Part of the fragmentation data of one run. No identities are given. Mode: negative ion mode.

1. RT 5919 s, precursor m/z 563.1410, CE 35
m/z:
269.0558 293.0861 311.1390 413.2247 431.2524 431.9333 443.1585 483.3972 501.2768 507.3381 517.2158 545.5057 547.4359
abundance:
100 2 4 2 23 2 11 2 3 3 3 7 3

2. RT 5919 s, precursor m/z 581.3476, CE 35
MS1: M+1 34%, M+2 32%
m/z:
241.1643 303.3720 309.3011 323.2615 327.1453 335.2767 365.2332 373.2355 389.2086 409.1502 433.1588 455.1887 461.2905 462.9067 463.7151 481.0552 489.4984 491.4326 495.6901 503.6882 506.9418 507.6575 509.1404 512.4681 519.0807 520.9961 525.7062 527.0887 537.2885 538.5097 539.3781 540.7593 547.5573 565.2364 566.1210 568.5465
abundance:
10 42 24 12 12 24 17 14 15 12 10 21 15 12 12 15 37 29 24 13 23 16 17 16 49 100 16 55 80 16 40 46 43 84 16 28

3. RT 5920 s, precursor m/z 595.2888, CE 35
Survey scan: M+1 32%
m/z:
223.0918 225.1069 241.0284 279.3439 315.1933 327.0509 333.0103 341.2742 363.3577 377.3637 404.3290 405.3736 413.4380 423.2506 476.6595 479.7886 485.0580 498.5017 505.3724 527.3790 531.1544 533.5296 541.0086 545.8098 549.2134 550.5759 551.6205 552.4857 563.8143 565.4122 566.2661 574.6490 577.4795 578.4006 579.7601 580.4414
abundance:
39 4 92 47 100 8 6 7 4 6 8 6 13 4 7 4 7 3 5 26 7 12 8 5 47 7 11 5 6 6 6 10 13 5 21 12

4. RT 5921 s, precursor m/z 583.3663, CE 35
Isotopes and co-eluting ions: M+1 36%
m/z:
289.2875 309.1595 313.3762 315.2820 328.9149 335.1677 344.1177 347.3747 365.2822 369.3044 383.0527 391.2984 408.1384 415.2675 425.4542 459.2228 473.3115 481.2552 482.9171 489.2499 499.6623 505.6509 507.5782 510.8065 515.7156 519.2366 522.1703 529.5936 536.6812 537.7081 539.5262 540.5164 542.4058 551.2272 565.4792 566.2943
abundance:
7 28 19 12 7 7 7 15 24 10 11 8 7 13 30 8 15 12 13 22 19 10 21 6 19 35 10 13 27 18 38 21 28 7 100 11

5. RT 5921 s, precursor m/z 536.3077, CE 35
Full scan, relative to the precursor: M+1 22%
m/z:
267.1525 287.2426 289.8946 292.1716 297.2333 313.2213 330.1365 375.4632 382.2344 394.3361 399.1743 416.3455 422.2009 444.4822 450.1540 451.5146 457.0312 460.1959 462.4695 468.4449 473.5204 475.3911 490.4474 492.3196 494.2564 498.2518 500.4913 502.0910 505.0832 507.4820 508.6995 518.4444 519.5319 520.4874 521.4160 533.2711
abundance:
11 14 20 9 38 26 16 12 17 14 12 13 15 20 16 33 11 12 21 40 12 9 49 24 18 38 34 24 9 14 30 75 62 27 100 13

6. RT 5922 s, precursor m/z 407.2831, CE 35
m/z:
389.3305
abundance:
100

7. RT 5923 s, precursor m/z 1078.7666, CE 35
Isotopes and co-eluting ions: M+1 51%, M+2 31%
m/z:
358.2071 651.5491 698.1362 712.3739 748.9295 749.8283 750.5239 880.8068 1059.9762 1061.2490 1062.6133 1063.2820
abundance:
3 2 5 3 30 12 100 5 3 2 3 2

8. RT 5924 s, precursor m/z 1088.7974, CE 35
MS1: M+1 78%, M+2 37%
m/z:
462.9989 571.2227 655.3616 741.5632 759.6276 835.8328 837.7572 883.2013 963.1938 992.0442 1027.1165 1042.5038 1043.5764 1053.7814 1072.5696 1073.6619
abundance:
11 30 27 17 51 11 7 11 9 51 18 47 100 46 47 27

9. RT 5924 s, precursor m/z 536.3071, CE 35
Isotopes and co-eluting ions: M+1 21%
m/z:
239.1601 257.0692 270.8546 275.0618 277.1218 283.0748 285.1213 286.9407 290.2880 292.2534 296.1711 310.1442 311.2540 323.2369 368.2886 377.4026 410.2462 423.3693 430.1340 444.7534 461.6755 490.1215 491.6533 492.4800 493.5239 494.7083 498.0910 500.2195 504.1577 510.0993 517.5980 518.6788 520.8137 521.6230
abundance:
5 8 5 3 17 9 5 5 10 4 4 10 9 9 3 7 14 8 7 4 5 100 46 25 5 3 10 16 3 4 19 83 48 11

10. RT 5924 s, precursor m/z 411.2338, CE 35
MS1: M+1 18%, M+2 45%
m/z:
154.8599 197.2515 213.1063 229.1898 231.1107 233.1712 259.2435 263.2031 263.9693 265.1953 276.2641 281.3210 299.2490 300.1390 321.7871 325.2740 339.2311 343.9471 349.2091 351.4067 352.8559 355.1782 357.3765 365.3951 367.3239 369.0070 370.6818 373.4244 376.2129 379.0381 383.1640 390.3712 392.2553 393.3128 394.2296 395.2824
abundance:
3 5 7 8 9 2 4 6 4 4 10 21 5 3 9 5 100 9 12 16 3 5 19 17 96 5 3 4 15 6 5 17 47 64 8 5

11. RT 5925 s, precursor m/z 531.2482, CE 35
m/z:
189.1713 243.0310 257.9193 261.1582 271.1235 274.9764 280.3027 284.8670 287.1309 299.0665 312.9691 319.3109 333.8600 339.1974 341.0031 375.1646 385.4441 418.1326 429.4498 433.3859 445.8822 469.5440 477.1956 480.3481 481.5864 485.4702 487.3084 493.8781 495.2887 496.3434 497.3506 513.5671 514.2859 515.4445 516.5219 527.2199
abundance:
11 12 11 4 23 15 4 17 15 6 24 12 17 12 6 9 5 4 12 5 11 17 40 6 9 12 88 15 16 100 12 74 35 9 7 8

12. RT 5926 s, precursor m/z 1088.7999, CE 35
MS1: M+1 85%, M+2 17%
m/z:
448.1001 676.3220 727.5394 730.3442 741.4969 758.6453 759.8535 789.9739 796.4343 805.4625 838.0934 853.2480 892.5439 897.0251 999.9375 1042.8818 1043.8195 1045.7046 1053.3595 1072.0309
abundance:
3 7 16 7 5 40 8 3 13 10 3 11 16 28 17 4 100 6 23 15

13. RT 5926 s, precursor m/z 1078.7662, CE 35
m/z:
713.0119 735.5863 748.2902 749.7637 750.6303 828.4696 854.2156 1019.1194 1062.4403
abundance:
3 2 8 27 100 4 4 4 18

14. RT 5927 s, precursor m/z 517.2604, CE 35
m/z:
180.8276 187.0638 227.1649 265.8838 279.0833 315.0713 321.2112 349.2439 363.1588 367.3766 373.7933 382.8537 409.2054 429.1749 443.1353 449.4788 454.0933 457.3915 460.5353 461.4467 463.3844 471.1534 472.3885 473.3303 475.3227 476.8745 487.2766 489.3941 499.1324 501.3992 502.3195
abundance:
3 7 3 3 5 6 3 3 4 5 4 6 2 3 4 3 13 8 8 7 100 13 4 12 3 5 3 4 24 8 9

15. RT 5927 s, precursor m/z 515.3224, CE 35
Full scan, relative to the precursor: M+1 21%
m/z:
269.0709 323.2243 371.4432 385.3685 387.2762 425.6769 441.3705 443.3699 453.3266 461.4399 462.3022 467.1434 469.1703 469.8270 470.9727 479.6912 487.7654 495.7562 497.2122 497.9556
abundance:
16 6 10 9 12 6 18 15 19 14 2 4 32 11 33 5 3 3 100 6

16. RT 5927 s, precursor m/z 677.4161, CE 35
m/z:
221.0877 362.4254 363.2466 376.3158 396.3946 421.2022 447.4262 461.3939 490.3715 500.2736 501.5368 505.3285 513.4208 515.3687 523.4018 529.0110 532.6581 537.2397 549.5002 561.9868 563.7784 581.4326 585.7065 592.9742 605.3486 615.6906 621.5577 623.6752 625.0414 631.6006 633.4377 641.5093 645.4849 658.8078 659.4731 660.5403
abundance:
5 18 12 35 9 10 18 49 11 15 6 74 6 14 33 5 5 14 10 6 6 22 6 11 22 95 18 9 9 7 69 5 7 24 100 7

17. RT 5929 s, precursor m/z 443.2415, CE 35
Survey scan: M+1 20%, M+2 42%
m/z:
143.1555 165.1258 192.9309 196.9755 209.1096 215.0813 233.2795 253.2422 259.0067 271.2309 277.0733 293.1884 294.2669 300.1246 317.8654 329.2336 335.2534 337.0604 339.2491 351.2303 353.1865 355.6809 365.4007 380.1454 382.3516 387.4163 388.2730 389.4122 397.1078 398.4786 399.2195 407.3883 415.6580 425.1922 427.3309 434.7339
abundance:
6 4 6 5 5 10 14 7 9 10 8 10 5 5 9 4 10 7 17 6 26 6 9 4 8 100 27 20 18 11 40 37 15 83 4 6

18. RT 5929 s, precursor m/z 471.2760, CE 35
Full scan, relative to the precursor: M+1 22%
m/z:
197.1907 251.1465 287.2583 319.2943 399.4326 425.2741 426.2591 427.3315 439.3098 452.3125 453.3789
abundance:
2 5 2 100 6 3 8 21 5 5 5

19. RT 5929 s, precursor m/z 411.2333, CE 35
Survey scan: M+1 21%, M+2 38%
m/z:
130.0248 151.1657 159.0219 161.0649 193.1842 199.1273 216.2217 227.0078 258.1303 259.0739 281.3414 291.2445 297.3433 298.2665 300.1481 326.0570 339.3902 346.0428 349.1267 352.9682 357.2664 365.2353 366.2744 367.2838 368.3409 374.1718 375.1516 385.1655 390.4009 391.3294 392.4296 393.3452 394.1371 395.3401 396.2889
abundance:
3 10 4 4 8 2 3 3 7 4 4 8 3 10 2 3 85 4 17 11 9 29 7 47 3 4 8 4 27 4 79 100 14 11 6

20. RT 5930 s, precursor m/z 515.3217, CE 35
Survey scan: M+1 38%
m/z:
179.0881 199.8491 201.0213 203.9374 281.1828 320.1070 341.3583 348.7621 353.3037 355.2769 359.7074 373.4391 399.1978 409.4652 411.2756 412.2097 413.4119 415.3259 427.6926 440.2193 441.3972 443.4995 446.3199 453.4840 461.0882 468.8281 469.4769 471.4926 473.5784 479.3745 496.1815 497.2619 498.0933 500.2903 501.0087 504.1542
abundance:
17 8 5 11 3 6 10 3 17 4 14 6 6 9 3 4 17 8 3 13 9 9 5 11 4 19 100 30 3 6 3 39 10 3 4 7

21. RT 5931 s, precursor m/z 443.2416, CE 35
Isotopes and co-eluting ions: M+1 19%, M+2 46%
m/z:
145.1040 165.1330 178.9015 213.0745 215.2089 223.0834 227.1354 243.1188 257.1261 259.2273 269.1765 274.1921 277.2106 281.2925 293.1451 295.0159 299.1356 309.2445 315.3546 327.1942 341.3980 353.1808 355.3342 381.4548 382.3779 387.3825 388.2648 389.4022 397.1107 398.2007 399.4489 407.2769 415.2393 424.6982 425.3675 427.1205
abundance:
6 5 12 8 7 5 4 4 3 7 4 9 8 5 9 5 5 5 4 7 4 18 3 16 6 100 10 37 22 12 34 17 12 30 24 6

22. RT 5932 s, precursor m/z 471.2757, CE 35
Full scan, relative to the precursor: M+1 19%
m/z:
197.0507 251.2021 319.2115 399.4464 426.2643 427.3934 439.4325 453.4640
abundance:
3 4 100 4 7 21 4 5

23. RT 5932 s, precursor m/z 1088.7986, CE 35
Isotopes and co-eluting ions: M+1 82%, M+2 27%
m/z:
573.3713 630.1186 659.3326 759.9130 773.5194 776.8067 837.8282 888.3616 897.9520 928.1064 939.8094 962.4069 1044.6880 1057.8994 1059.7244 1072.4001 1073.7670 1081.4327
abundance:
8 6 9 37 23 28 16 13 44 45 6 15 100 25 22 33 20 16

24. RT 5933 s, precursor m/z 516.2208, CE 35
m/z:
193.2117 207.1905 231.9419 311.3588 326.9147 360.3197 387.3041 401.4457 437.2106 449.4129 455.6942 457.2811 462.5319 470.3735 471.6739 472.6835 473.4694 480.5512 497.4540 498.3581 499.1894 499.8378 501.1476
abundance:
4 7 8 20 14 9 8 22 14 9 6 4 12 100 51 9 5 5 4 58 10 5 12

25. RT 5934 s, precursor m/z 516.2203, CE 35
m/z:
171.0624 220.1561 265.2134 279.2013 329.7361 332.1302 371.3367 392.1468 426.5070 427.4711 433.3151 447.3868 453.5365 454.8964 458.3045 462.3353 469.8718 470.5353 471.5069 473.7432 475.7496 480.5569 487.5020 489.7222 493.8939 495.3868 497.4732 501.5424 511.4807 512.2012
abundance:
4 11 10 6 7 11 7 18 15 7 8 18 15 6 11 8 13 14 100 55 14 43 15 27 11 29 49 50 22 4

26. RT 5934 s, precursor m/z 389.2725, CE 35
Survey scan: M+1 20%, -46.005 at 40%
m/z:
371.3394 372.4546 373.3006
abundance:
100 12 10

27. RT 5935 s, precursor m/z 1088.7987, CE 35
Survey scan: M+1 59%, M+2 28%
m/z:
504.9227 712.3281 714.7350 716.4757 758.1921 759.5001 760.6485 836.6904 843.2966 949.6842 1009.1914 1044.7382 1045.7627 1047.7261 1075.6844
abundance:
6 4 11 6 6 35 8 3 8 15 3 100 13 6 5

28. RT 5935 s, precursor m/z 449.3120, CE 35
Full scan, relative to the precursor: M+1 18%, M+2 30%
m/z:
181.0063 225.2290 329.3185 337.1409 343.0760 365.3091 369.7293 375.7466 377.2425 389.2264 403.4148 405.3164 406.1062 413.3683 421.3571 429.0311 430.0946 431.4229 432.3605 434.3651
abundance:
3 3 3 3 4 3 5 2 4 3 100 15 3 3 13 3 3 75 15 8

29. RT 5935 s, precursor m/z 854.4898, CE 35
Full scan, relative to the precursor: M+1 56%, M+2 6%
m/z:
478.2344 479.2113 524.1432 525.1404 566.9634 657.5963 689.4319 705.3257 740.3922 759.2281 767.6837 795.5308 808.3606 809.4965 810.7259 811.9728 833.8699 837.0781 837.6956 838.6280
abundance:
8 4 10 8 3 2 3 2 3 11 2 3 11 100 4 4 3 6 6 3

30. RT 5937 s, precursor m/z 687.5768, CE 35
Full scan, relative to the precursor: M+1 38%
m/z:
279.1629 280.2169 281.1822 415.3258 424.3505 551.5397 602.3853 607.8851 615.2945 619.5889 625.3767 641.7667 643.1995 643.8193 644.7490 669.4997 670.3596
abundance:
5 12 5 2 2 3 4 2 4 3 2 100 5 5 4 8 6

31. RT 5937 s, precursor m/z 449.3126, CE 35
m/z:
194.9520 209.8796 223.1444 238.7261 281.2021 322.1303 389.3730 390.4418 391.4452 403.4218 413.4923 421.0290 431.3512 432.3040 433.2923
abundance:
2 3 3 2 3 2 5 12 16 100 2 3 52 12 3

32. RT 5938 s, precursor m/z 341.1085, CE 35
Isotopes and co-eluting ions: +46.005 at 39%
m/z:
100.9625 113.0276 118.8773 124.9833 130.8624 141.1079 143.0067 149.0278 160.9753 178.9984 182.8971 183.9833 188.9338 198.9843 202.9316 241.2311 242.0305 257.1514 279.2802 285.2544 286.9651 293.2155 295.2874 296.1643 297.1740 298.3116 300.2840 321.1790 323.3505 324.3757 325.4022 335.0333
abundance:
4 5 7 2 12 4 15 24 11 65 9 5 2 4 3 2 3 4 23 9 5 5 11 4 33 5 4 3 100 6 17 2

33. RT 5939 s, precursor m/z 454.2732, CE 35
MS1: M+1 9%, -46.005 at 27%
m/z:
407.4473 408.3523 435.4049 436.2917
abundance:
22 100 4 4

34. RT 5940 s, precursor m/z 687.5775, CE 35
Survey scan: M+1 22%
m/z:
281.2882 489.3944 517.2914 558.1628 624.2737 625.5711 626.5750 641.6906 643.5677 659.8853 669.0803 670.5159
abundance:
5 2 3 2 3 3 4 100 3 3 7 4

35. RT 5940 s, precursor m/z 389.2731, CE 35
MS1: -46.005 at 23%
m/z:
371.3343 372.3349 373.2833
abundance:
100 11 12

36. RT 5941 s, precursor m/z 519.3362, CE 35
m/z:
265.0646 465.4037 474.8182 475.4407 476.5160 501.4402 502.4822 503.4610 504.4411
abundance:
13 3 2 29 10 100 38 38 11

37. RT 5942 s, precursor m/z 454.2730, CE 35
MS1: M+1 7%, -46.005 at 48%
m/z:
407.4958 408.4564 435.3599 436.1745
abundance:
33 100 4 4

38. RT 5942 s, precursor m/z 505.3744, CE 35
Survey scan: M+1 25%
m/z:
339.2646 415.4138 433.4851 447.4453 459.3902 460.8957 461.5041 473.1308 477.4238 487.4485
abundance:
2 6 2 14 100 3 8 2 7 13

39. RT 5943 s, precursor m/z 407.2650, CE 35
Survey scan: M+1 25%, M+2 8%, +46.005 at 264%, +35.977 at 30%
m/z:
389.3839 390.3872
abundance:
40 100

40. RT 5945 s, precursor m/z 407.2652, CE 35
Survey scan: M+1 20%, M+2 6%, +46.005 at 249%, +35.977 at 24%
m/z:
389.3872 390.3619
abundance:
56 100

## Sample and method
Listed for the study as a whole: Petroselinum crispum, blank sample
MS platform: LTQ-FT (Thermo Fisher Scientific)
This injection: tissue: root; cultivar: Paramount; treatment: cultivation shelf grown; organism: Petroselinum crispum
Project: LC-MS analysis of parsley
